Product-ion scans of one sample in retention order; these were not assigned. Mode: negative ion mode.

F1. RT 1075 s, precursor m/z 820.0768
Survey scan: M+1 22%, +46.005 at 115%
170.022:14 188.210:13 219.072:51 269.249:13 398.086:14 625.155:12 820.076:100

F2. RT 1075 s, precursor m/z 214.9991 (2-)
122.893:7 125.872:100 126.881:7 128.996:6 157.863:29 166.992:11 182.859:63 194.987:21 195.006:6 219.048:6

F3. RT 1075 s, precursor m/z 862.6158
67.943:25 82.021:23 219.072:100 261.732:24 279.893:23 504.679:21 524.951:23 703.127:24 783.381:22 789.202:21

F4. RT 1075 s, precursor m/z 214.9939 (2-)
125.872:100 126.880:6 128.995:7 157.863:30 166.991:14 182.859:72 194.987:22 195.007:7 214.994:40 219.062:11

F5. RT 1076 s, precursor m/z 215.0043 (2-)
125.872:100 126.880:7 128.995:5 157.863:31 166.992:10 170.870:4 182.859:55 194.987:15 195.006:5 218.967:10

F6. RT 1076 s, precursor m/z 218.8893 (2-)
142.897:44 158.892:52 160.842:76 174.990:100 175.037:32 178.993:49 190.992:32 198.982:58 199.000:64 201.835:53

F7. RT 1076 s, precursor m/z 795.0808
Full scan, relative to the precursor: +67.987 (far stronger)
60.943:25 60.946:38 104.094:22 162.001:19 213.014:27 254.253:26 464.322:23 702.293:29 795.075:100

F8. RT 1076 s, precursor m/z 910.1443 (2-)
163.630:56 189.657:57 263.470:71 702.252:87 702.370:100 910.144:71

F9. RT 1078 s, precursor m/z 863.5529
162.930:34 213.016:52 218.926:61 218.950:100 231.772:37 305.954:37

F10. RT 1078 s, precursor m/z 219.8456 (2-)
129.866:2 143.898:1 158.885:1 159.893:2 160.842:5 184.876:1 201.835:3 201.881:1 202.887:2 219.846:100

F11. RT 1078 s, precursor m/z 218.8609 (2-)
142.897:38 158.894:63 160.841:100 170.987:36 174.990:91 175.037:36 178.993:45 198.982:44 199.000:56 201.834:48

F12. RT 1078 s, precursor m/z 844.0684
60.943:100 60.946:68 328.855:55 701.954:83 844.066:65

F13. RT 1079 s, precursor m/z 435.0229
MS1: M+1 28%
60.943:1 60.946:1 152.995:1 301.704:1 307.000:1 327.008:2 347.010:2 395.011:1 415.019:3 435.023:100

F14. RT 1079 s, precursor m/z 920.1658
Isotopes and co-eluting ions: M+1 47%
93.031:22 119.941:23 219.040:100 920.162:44

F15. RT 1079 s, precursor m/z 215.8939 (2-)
60.597:2 61.987:3 125.872:100 126.880:6 156.894:3 157.863:26 170.870:3 184.858:2 201.867:1 218.881:4

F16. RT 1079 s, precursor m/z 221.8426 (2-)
145.898:1 161.894:1 162.839:7 176.837:2 202.887:1 203.832:3 203.876:1 204.884:1 219.049:1 221.843:100

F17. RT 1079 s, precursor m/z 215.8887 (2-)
61.987:2 99.925:2 122.893:2 125.872:100 126.880:8 156.894:2 157.863:32 170.870:4 201.867:2 219.041:3

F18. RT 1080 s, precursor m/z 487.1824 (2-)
60.593:14 73.040:78 173.058:12 206.229:8 219.047:40 259.107:100 293.132:8 302.989:9 431.491:8 487.184:53

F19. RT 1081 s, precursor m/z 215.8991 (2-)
60.877:2 61.988:3 122.894:2 125.872:100 126.880:8 127.870:2 157.863:29 170.871:3 184.859:2 201.867:2

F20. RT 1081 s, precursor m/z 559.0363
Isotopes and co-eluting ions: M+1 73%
154.202:1 226.776:1 234.253:2 411.003:1 437.895:1 441.991:1 461.198:1 519.012:1 539.028:2 559.036:100

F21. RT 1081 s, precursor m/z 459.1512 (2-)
60.591:5 62.864:4 123.806:4 152.996:4 164.559:4 169.069:4 219.042:12 219.067:6 245.091:100 459.152:25

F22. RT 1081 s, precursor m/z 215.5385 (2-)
61.987:3 122.894:2 125.872:100 126.880:7 157.863:28 159.042:3 170.871:4 182.860:10 194.987:6 219.042:5

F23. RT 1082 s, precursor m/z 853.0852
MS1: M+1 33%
60.944:20 60.947:9 68.979:8 74.003:7 99.110:7 213.015:22 853.088:100

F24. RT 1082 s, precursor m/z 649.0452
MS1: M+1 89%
60.943:2 60.946:2 213.015:4 347.013:2 367.020:2 435.023:21 521.022:2 580.051:2 629.043:3 649.046:100

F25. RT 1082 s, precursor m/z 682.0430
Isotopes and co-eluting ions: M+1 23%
60.943:6 92.995:3 130.951:3 143.011:21 213.014:30 229.009:4 239.011:6 453.034:100 650.054:9 682.045:55

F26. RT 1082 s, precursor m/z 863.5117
60.943:55 60.946:99 213.016:100 701.323:81 701.446:79

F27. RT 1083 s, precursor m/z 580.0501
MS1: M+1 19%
367.035:8 491.046:2 559.036:2 560.041:2 580.050:100

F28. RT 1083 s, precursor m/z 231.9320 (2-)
99.925:93 100.933:38 115.920:72 116.928:50 127.870:39 142.943:35 143.952:49 175.942:100 186.934:51 187.941:66

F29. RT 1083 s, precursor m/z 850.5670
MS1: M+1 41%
126.107:26 150.953:29 203.763:30 219.069:100 255.233:52 301.700:37 528.097:32 534.217:35

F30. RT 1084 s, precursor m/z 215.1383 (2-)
122.893:4 125.872:100 126.881:8 128.995:5 157.862:28 166.992:6 170.870:5 182.860:29 194.987:10 219.063:5

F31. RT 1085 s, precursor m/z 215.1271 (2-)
125.872:100 126.880:9 128.996:4 157.863:35 159.042:5 166.992:9 182.859:41 194.987:16 215.129:5 219.054:6

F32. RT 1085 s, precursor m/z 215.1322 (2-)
60.943:3 125.872:100 126.881:7 157.863:28 166.993:6 170.871:4 182.860:29 194.988:11 195.007:4 215.130:4

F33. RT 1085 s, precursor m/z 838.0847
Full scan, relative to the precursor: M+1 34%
62.949:21 78.958:24 84.053:22 152.995:29 218.082:98 283.268:32 284.269:34 838.088:100

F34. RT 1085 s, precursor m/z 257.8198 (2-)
60.622:1 203.832:3 218.109:2 219.845:48 221.842:100 257.820:3

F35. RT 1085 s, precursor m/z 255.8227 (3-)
112.985:3 201.834:1 217.850:2 218.114:1 219.845:100 255.823:4

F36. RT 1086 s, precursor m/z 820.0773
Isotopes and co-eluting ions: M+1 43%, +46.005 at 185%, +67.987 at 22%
60.946:14 60.950:15 67.983:8 109.849:7 214.993:100 215.020:21 269.251:9 301.704:18 531.752:7 820.077:73

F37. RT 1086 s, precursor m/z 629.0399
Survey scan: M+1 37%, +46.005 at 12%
60.947:2 214.940:2 214.965:4 215.002:9 215.032:2 383.136:1 460.998:1 540.040:1 609.034:2 629.040:100

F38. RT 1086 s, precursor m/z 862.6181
213.015:28 216.975:100 217.001:30 249.855:16 301.709:22 598.106:19

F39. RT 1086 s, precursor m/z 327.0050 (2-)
50.317:2 60.943:2 60.946:2 66.049:2 177.791:2 240.990:2 286.992:12 305.000:2 307.000:25 327.005:100

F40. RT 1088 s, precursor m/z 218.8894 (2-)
61.987:43 142.897:34 158.892:49 160.842:65 170.987:35 174.990:100 178.992:40 190.992:33 198.982:54 201.835:55

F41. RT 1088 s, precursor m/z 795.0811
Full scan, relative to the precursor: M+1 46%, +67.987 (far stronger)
60.943:42 76.879:18 93.863:18 659.887:18 701.671:26 795.083:100

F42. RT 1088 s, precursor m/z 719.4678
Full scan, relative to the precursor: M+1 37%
60.944:53 78.958:50 152.995:52 255.234:100 576.596:21 702.373:30

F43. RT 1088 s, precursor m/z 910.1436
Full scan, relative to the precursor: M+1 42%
148.086:55 269.282:60 479.327:64 561.588:63 702.391:100 702.503:73

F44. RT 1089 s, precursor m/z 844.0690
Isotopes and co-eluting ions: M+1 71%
70.953:20 167.190:22 218.938:100 245.043:28 359.962:22 789.579:28

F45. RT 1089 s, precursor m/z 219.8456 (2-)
129.867:2 143.898:1 158.886:1 159.894:2 160.842:3 184.876:1 201.835:3 201.879:1 202.887:2 219.845:100

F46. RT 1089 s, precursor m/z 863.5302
60.943:89 60.946:57 213.013:64 301.705:90 429.956:50 701.443:100

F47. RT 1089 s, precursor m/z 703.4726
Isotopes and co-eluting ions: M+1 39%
60.941:61 78.958:100 157.932:24 182.937:27 215.754:22 239.238:95 289.226:25 301.710:45 375.233:66 701.419:48

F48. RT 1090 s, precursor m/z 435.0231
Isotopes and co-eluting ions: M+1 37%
152.995:2 218.878:1 327.005:3 347.012:2 367.020:1 415.018:3 435.023:100

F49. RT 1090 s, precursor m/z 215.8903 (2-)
60.943:2 60.946:2 61.987:4 122.893:2 125.872:100 126.881:7 156.895:3 157.863:30 170.871:5 184.860:2

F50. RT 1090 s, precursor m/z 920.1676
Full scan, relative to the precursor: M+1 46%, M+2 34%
199.975:52 405.873:52 609.833:52 702.452:56 712.044:49 920.166:100

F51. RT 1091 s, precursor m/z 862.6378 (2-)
60.940:100 60.943:59 115.664:59 213.015:66 376.801:43 702.414:73 866.081:47

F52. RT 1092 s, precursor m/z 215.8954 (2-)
60.877:4 61.987:5 125.872:100 126.880:7 140.899:2 155.886:2 156.895:2 157.863:34 170.871:3 184.858:2

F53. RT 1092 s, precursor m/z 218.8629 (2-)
61.987:31 158.893:32 159.893:25 160.842:25 174.990:60 178.992:24 198.981:41 199.000:35 201.834:31 215.549:100

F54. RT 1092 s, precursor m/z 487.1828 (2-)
55.244:10 60.945:20 73.040:79 173.059:15 259.107:100 283.626:9 301.656:18 303.318:9 364.862:9 487.184:67

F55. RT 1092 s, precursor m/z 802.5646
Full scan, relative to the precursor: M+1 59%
60.942:100 63.003:33 111.023:35 253.214:42 279.233:99 422.230:38 701.563:70 777.575:39

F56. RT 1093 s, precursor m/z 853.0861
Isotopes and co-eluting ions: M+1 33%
60.943:6 60.946:7 108.121:3 213.015:10 301.704:9 853.089:100

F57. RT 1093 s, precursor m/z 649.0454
60.943:2 60.946:2 213.015:3 347.014:2 367.015:2 435.022:21 501.016:2 580.051:2 629.042:4 649.046:100

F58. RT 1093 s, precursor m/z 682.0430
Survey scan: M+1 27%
60.941:5 92.995:4 143.011:23 213.014:38 229.010:4 239.011:5 301.709:6 453.034:100 650.052:7 682.042:51

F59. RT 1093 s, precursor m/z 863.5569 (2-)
60.646:31 60.649:23 83.267:14 84.241:16 94.929:13 213.014:22 217.555:100 234.771:18 240.729:16 266.105:17

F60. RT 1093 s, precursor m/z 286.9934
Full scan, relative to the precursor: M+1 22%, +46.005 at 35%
59.012:2 206.988:2 216.990:3 226.993:4 236.996:6 238.995:3 246.999:5 266.984:18 286.993:100

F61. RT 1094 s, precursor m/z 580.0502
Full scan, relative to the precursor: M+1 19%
301.705:1 347.030:1 353.071:1 367.036:10 471.028:1 476.446:1 491.045:1 559.036:2 560.045:1 580.050:100

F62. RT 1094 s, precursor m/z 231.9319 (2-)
99.925:89 100.933:36 115.920:58 116.928:49 127.870:36 142.943:30 143.951:42 175.941:100 186.934:53 187.942:62

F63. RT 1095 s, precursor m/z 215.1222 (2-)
60.943:3 122.893:5 125.872:100 126.881:9 157.862:28 159.042:4 166.993:9 170.871:4 182.860:28 194.988:12

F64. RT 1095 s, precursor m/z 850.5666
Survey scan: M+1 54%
112.141:14 217.253:100 255.233:33 327.236:15

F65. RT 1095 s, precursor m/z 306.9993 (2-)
59.078:2 60.660:3 83.488:2 159.361:2 161.842:2 217.246:13 238.993:2 266.989:7 286.992:27 307.000:100

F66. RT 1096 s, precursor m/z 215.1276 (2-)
125.872:100 126.880:10 157.863:28 159.042:4 166.993:8 182.860:33 194.987:15 195.006:4 215.129:8 219.068:9

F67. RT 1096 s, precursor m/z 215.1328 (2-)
122.894:4 125.872:100 126.881:9 157.862:30 159.043:4 166.993:8 182.860:26 194.988:13 195.007:4 215.129:5

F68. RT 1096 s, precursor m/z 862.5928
60.944:100 107.907:36 315.047:39 420.652:38 555.226:39 580.107:36 603.686:36 607.240:36 673.133:35

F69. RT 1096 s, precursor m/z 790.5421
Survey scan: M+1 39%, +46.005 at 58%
218.070:100 255.233:54 283.267:40 327.233:38

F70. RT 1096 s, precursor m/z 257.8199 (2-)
201.835:1 203.832:2 218.053:2 218.078:1 219.845:49 221.843:100 257.820:3

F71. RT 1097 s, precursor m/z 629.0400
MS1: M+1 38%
60.945:3 109.040:1 259.744:1 282.117:1 307.738:1 345.861:1 398.941:1 501.014:2 609.030:3 629.039:100

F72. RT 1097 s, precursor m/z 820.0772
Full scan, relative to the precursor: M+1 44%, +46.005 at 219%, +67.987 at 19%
57.955:15 170.021:13 219.066:60 269.249:19 667.206:18 820.076:100

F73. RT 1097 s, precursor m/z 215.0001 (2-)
125.872:100 126.880:7 128.995:8 157.863:31 159.042:7 166.993:13 182.860:53 186.898:6 194.988:19 219.078:11

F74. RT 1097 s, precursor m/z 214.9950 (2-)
122.893:7 125.872:100 126.880:8 128.995:8 157.862:32 166.992:15 170.871:7 182.860:47 194.988:25 214.993:31

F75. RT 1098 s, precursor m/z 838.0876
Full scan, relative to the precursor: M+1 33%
60.940:100 60.943:99 152.995:77 220.905:49 283.265:91 468.182:52 570.775:54 701.782:60

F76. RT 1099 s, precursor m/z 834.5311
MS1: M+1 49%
60.945:21 78.958:28 116.875:8 152.995:52 283.265:100 419.258:16 437.268:10 701.593:17

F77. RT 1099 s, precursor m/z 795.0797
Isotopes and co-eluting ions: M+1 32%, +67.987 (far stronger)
78.958:20 136.080:17 178.211:17 213.016:20 216.963:64 216.990:72 611.773:18 643.205:17 795.081:100

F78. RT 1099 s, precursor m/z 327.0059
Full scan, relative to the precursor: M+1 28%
59.013:1 107.950:1 108.117:1 190.198:1 218.114:8 286.992:11 307.000:22 309.161:1 327.005:100

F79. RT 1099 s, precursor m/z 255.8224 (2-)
112.985:2 201.835:2 217.849:2 218.108:2 219.845:100 255.823:2

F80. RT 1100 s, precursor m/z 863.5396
66.090:26 86.115:24 204.238:23 213.014:41 218.934:100 281.324:28 331.724:23 435.026:25 731.300:27

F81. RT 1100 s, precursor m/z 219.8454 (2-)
129.867:2 143.898:1 159.894:1 160.842:3 166.866:1 184.876:2 201.835:3 201.879:1 202.887:2 219.846:100

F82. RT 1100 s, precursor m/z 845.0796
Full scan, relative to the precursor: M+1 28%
60.946:52 96.020:34 102.894:32 702.497:69 845.071:100

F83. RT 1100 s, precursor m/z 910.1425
397.128:70 403.377:78 403.480:67 405.933:72 406.042:67 406.492:66 406.817:100 409.082:75 702.316:84 702.455:76

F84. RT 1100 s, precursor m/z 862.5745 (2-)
60.941:100 65.329:33 120.104:36 139.979:39 180.546:34 213.015:71 702.228:76 741.498:43 897.199:47

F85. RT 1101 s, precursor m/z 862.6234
60.945:100 213.015:73 222.062:39 400.755:39 600.823:44 637.518:38 702.218:75

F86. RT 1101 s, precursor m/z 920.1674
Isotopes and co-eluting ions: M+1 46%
69.890:13 215.877:37 215.903:100 259.243:12 920.169:28

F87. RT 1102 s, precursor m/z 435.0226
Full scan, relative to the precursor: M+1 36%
152.995:2 218.893:2 327.005:3 347.013:2 367.018:1 395.009:1 415.018:2 435.023:100

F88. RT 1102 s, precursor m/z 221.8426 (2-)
60.944:1 145.898:1 160.886:1 161.894:1 162.839:4 176.837:2 177.034:1 203.832:3 204.884:1 221.843:100

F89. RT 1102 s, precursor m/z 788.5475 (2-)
60.940:52 78.958:30 80.120:23 97.216:24 113.658:23 152.995:48 281.250:62 283.265:100 419.259:25 701.397:48

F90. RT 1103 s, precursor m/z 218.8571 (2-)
61.987:54 132.990:30 142.897:41 158.893:60 174.989:82 175.037:40 198.982:43 199.000:39 215.190:60 215.217:100

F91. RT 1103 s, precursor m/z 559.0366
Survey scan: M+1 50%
156.850:1 247.010:1 353.873:1 415.759:1 490.050:1 494.064:2 539.023:2 559.035:100

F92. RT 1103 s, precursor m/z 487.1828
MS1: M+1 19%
60.945:18 73.040:79 98.873:6 173.058:9 259.106:100 283.122:7 487.181:50

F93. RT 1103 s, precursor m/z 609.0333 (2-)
60.928:9 107.390:4 170.273:3 177.370:4 189.433:4 215.025:33 215.052:23 277.644:4 316.576:3 609.033:100

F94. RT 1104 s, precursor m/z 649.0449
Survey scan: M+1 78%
60.943:2 213.014:3 347.012:3 367.018:3 387.023:2 435.023:20 435.085:2 580.055:2 629.042:5 649.046:100

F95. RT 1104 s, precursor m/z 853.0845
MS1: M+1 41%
60.943:12 60.946:10 213.014:24 444.883:11 702.224:12 739.103:9 753.060:9 853.085:100

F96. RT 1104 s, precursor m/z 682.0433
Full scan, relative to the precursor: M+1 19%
60.945:7 92.995:4 143.011:16 213.014:35 229.009:6 239.013:6 257.024:4 453.034:100 650.054:7 682.043:50

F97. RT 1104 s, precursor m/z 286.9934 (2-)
60.647:3 216.989:4 217.532:4 217.558:7 226.993:4 236.995:5 246.998:6 266.984:13 286.992:100 305.003:3

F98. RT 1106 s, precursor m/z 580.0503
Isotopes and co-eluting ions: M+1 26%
301.000:1 347.030:1 367.035:10 471.027:1 491.048:2 511.052:1 540.036:1 559.034:2 560.046:1 580.050:100

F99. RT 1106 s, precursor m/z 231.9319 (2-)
99.925:99 100.933:35 115.920:74 116.928:54 127.869:42 142.944:30 143.952:51 175.942:100 186.934:53 187.942:63

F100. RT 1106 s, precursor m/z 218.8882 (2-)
61.987:44 129.867:42 158.892:51 160.842:48 172.884:45 174.990:100 175.037:42 198.982:53 199.000:47 201.835:59

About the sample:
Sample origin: Danio rerio
MS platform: Thermo Q Exactive HF-X Orbitrap
Preparation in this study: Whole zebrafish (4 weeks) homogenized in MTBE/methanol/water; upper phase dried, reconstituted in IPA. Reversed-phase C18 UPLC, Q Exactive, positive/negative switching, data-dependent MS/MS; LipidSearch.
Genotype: wild type
Material: muscle
Time: 4 weeks
Method: reversed phase C18, positive/negative switching, lipidomics
This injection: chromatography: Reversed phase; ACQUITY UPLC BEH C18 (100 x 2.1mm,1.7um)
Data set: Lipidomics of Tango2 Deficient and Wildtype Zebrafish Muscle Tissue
